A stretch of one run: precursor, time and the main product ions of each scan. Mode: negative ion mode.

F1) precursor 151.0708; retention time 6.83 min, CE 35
strong (>30%): 86.051 88.066 106.077
medium (5-30%): 44.998 151.070
weak (<5%): 41.998 75.005 81.985 122.951

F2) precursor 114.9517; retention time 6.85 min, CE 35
strong (>30%): 68.995 97.931 114.951
medium (5-30%): 41.998 44.998 47.002 66.998 71.013

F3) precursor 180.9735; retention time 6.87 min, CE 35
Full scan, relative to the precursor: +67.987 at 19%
strong (>30%): 44.998 92.993
medium (5-30%): 49.003 68.995 92.919 112.985 136.983
weak (<5%): 66.999 90.904 132.990

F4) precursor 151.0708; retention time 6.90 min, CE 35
strong (>30%): 86.051 88.066 106.077
medium (5-30%): 44.998 93.034 151.070
weak (<5%): 95.056

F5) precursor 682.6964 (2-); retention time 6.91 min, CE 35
strong (>30%): 682.693
medium (5-30%): 149.622 167.034 246.991 357.151 393.107
weak (<5%): 96.960 149.602 149.612 149.631 279.076 300.130 320.088 445.107 458.146 559.138 746.233 751.268

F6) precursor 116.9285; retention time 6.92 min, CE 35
strong (>30%): 99.925 116.928
medium (5-30%): 73.029

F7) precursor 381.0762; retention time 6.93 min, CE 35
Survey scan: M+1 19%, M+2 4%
strong (>30%): 79.957 80.965 255.113
medium (5-30%): 212.107 226.074 240.090
weak (<5%): 68.995 112.985 146.061 197.084 225.067 241.097 256.117

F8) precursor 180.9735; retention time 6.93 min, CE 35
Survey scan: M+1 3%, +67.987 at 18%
strong (>30%): 44.998 92.993
medium (5-30%): 49.004 68.995 92.919 112.985 136.983
weak (<5%): 46.988 66.999 90.904 94.993 104.995

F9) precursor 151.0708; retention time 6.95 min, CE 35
strong (>30%): 86.051 88.066 106.077
medium (5-30%): 44.998 151.070
weak (<5%): 61.994 93.083 108.916

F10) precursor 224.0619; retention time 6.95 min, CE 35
strong (>30%): 96.960
medium (5-30%): 89.916
weak (<5%): 79.957 91.912 224.062

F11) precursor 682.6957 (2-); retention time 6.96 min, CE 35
strong (>30%): 682.693
medium (5-30%): 167.034 246.991 357.152 393.108
weak (<5%): 96.960 123.045 178.290 178.300 243.109 279.076 300.131 320.088 458.146 534.150 559.138 746.233 751.268

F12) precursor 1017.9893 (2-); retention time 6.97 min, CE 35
strong (>30%): 1017.984
medium (5-30%): 178.297 524.318 566.340 567.342 843.336 873.347 925.490 995.971 996.473 996.973 1008.980 1009.479 1100.585 1101.588
weak (<5%): 270.120 987.466 1009.979

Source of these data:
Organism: Homo sapiens
Instrument: Thermo Orbitrap Fusion Lumos Tribrid
Treatment: CD19 CAR T cell therapy
Time: day 28 after CAR T infusion
Method: reversed-phase negative
Material: bone marrow serum
Clinical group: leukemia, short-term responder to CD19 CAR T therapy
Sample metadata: outcome: Short term responders
Dataset: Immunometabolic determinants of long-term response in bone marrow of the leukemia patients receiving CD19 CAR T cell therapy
